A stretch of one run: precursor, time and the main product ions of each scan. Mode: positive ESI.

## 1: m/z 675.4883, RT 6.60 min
349.2349(100)
350.2386(20)
351.2413(2)
515.3195(2)

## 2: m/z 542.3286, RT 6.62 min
483.2482(100)
104.1059(29)
484.2518(26)
146.9811(21)
337.2744(15)
542.3242(10)
184.0730(4)
485.2535(4)
338.2778(3)
473.2025(3)
439.2265(2)
86.0948(2)
105.1077(2)
502.3271(2)
359.2558(2)
337.2037(1)
240.0989(1)
503.3398(1)
216.9818(1)

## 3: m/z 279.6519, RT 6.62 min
184.0734(100)
216.9803(58)
190.9633(56)
104.1055(43)
112.9895(21)
172.9498(20)
124.9975(20)
198.9696(17)
228.9767(17)
136.9293(16)
162.9481(15)
149.0104(15)
154.9418(14)
210.9683(11)
180.9556(10)
181.0247(9)
163.0168(9)
185.0780(8)
166.0590(7)
246.9905(7)
219.0558(7)
165.0057(6)

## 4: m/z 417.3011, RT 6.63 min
145.0603(100)
106.0506(37)
184.0712(33)
237.2223(24)
116.0327(23)
273.2251(18)
161.1309(16)
163.0718(16)
255.2113(15)
266.2490(14)
119.0832(11)
398.3382(11)
105.0686(11)
238.2243(11)
215.1813(9)
228.9826(9)
95.0837(9)
135.1176(8)
240.1091(8)
147.1175(7)
149.1338(7)
284.2587(7)

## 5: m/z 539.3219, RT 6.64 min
483.2479(100)
104.1061(42)
146.9812(17)
337.2729(16)
502.3322(10)
337.2067(9)
184.0729(8)
473.1994(8)
484.2536(7)
240.1010(6)
216.9779(4)
502.2667(3)
474.2032(3)
359.2559(3)
163.0160(3)
439.2273(3)
503.3231(2)
86.0928(2)
165.0981(2)
338.2134(2)
319.1862(2)
181.0303(2)

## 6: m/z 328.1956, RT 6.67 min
131.0484(100)
103.0528(49)
161.0577(14)
132.0497(8)
104.0567(7)
152.1067(7)
162.0661(6)
103.0226(5)
256.9858(4)

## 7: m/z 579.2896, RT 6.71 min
353.2664(100)
354.2708(28)
249.0044(15)
230.9929(10)
155.0089(9)
341.0525(9)
579.2854(8)
149.0221(5)
265.2585(3)
339.2933(3)
212.9812(3)
481.3092(3)
146.9704(2)
355.2793(2)
354.2208(2)
152.0776(2)
395.2802(2)
161.1326(2)
115.0365(2)
425.2785(2)
561.2870(2)
122.0966(2)

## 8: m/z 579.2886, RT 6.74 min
353.2664(100)
354.2681(25)
249.0036(18)
230.9925(13)
155.0088(11)
579.2825(10)
341.0519(7)
355.2742(5)
395.2759(4)
212.9807(4)
481.3114(4)
149.0211(3)
339.2891(3)
323.0362(3)
115.0360(3)
98.9818(2)
146.9722(2)
231.9901(2)
207.0633(2)
445.2990(2)
265.2526(1)
109.0994(1)

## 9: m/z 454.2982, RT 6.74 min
313.2740(100)
314.2770(12)
257.2482(10)
155.0110(10)
282.2811(8)
214.1186(8)
109.0986(7)
168.1090(7)
201.1623(6)
239.2382(6)
189.1276(4)
175.1470(4)
145.1002(4)
189.1615(3)
215.1806(3)
144.0815(3)
98.9840(3)
123.1174(3)
165.0898(3)
95.0842(3)
153.1054(3)
393.3187(3)

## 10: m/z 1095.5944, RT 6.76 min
539.2886(100)
239.2357(30)
540.2922(29)
537.3044(26)
313.2728(12)
538.3068(10)
541.2887(9)
190.9991(6)
240.2387(5)
127.0375(4)
209.0128(4)
257.2445(4)
314.2782(3)
132.9926(2)
221.2297(2)
137.1289(2)
355.2845(2)
151.0052(2)
539.1926(2)
265.0348(1)
542.2933(1)
109.1021(1)

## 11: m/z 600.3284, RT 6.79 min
339.2896(100)
340.2937(26)
155.0100(14)
265.2526(5)
261.0362(5)
98.9832(5)
341.2955(4)
173.0189(3)
335.0753(3)
149.1312(3)
121.1002(3)
135.1163(2)
151.1490(2)
247.2449(2)
109.1008(2)
317.0593(2)
270.9848(2)
97.1019(2)
163.1468(2)
597.2577(2)
123.1138(2)
187.1473(1)

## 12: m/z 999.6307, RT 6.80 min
437.3044(100)
201.1646(53)
187.1489(49)
235.1337(48)
481.2932(45)
191.1783(43)
453.3012(42)
203.1777(38)
455.3153(31)
391.3012(29)
435.2881(28)
439.3210(26)
189.1624(26)
419.2983(22)
438.3141(21)
173.1327(21)
409.3135(20)
191.1424(18)
185.1322(17)
451.2859(16)
393.3127(16)
247.1692(16)

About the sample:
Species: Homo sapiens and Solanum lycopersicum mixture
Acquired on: maXis
Preparation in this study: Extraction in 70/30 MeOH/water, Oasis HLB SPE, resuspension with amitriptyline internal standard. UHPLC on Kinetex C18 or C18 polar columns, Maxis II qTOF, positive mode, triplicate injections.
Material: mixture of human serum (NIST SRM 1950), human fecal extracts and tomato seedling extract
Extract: 70/30 methanol/water, SPE Oasis HLB
Serum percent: 0
Data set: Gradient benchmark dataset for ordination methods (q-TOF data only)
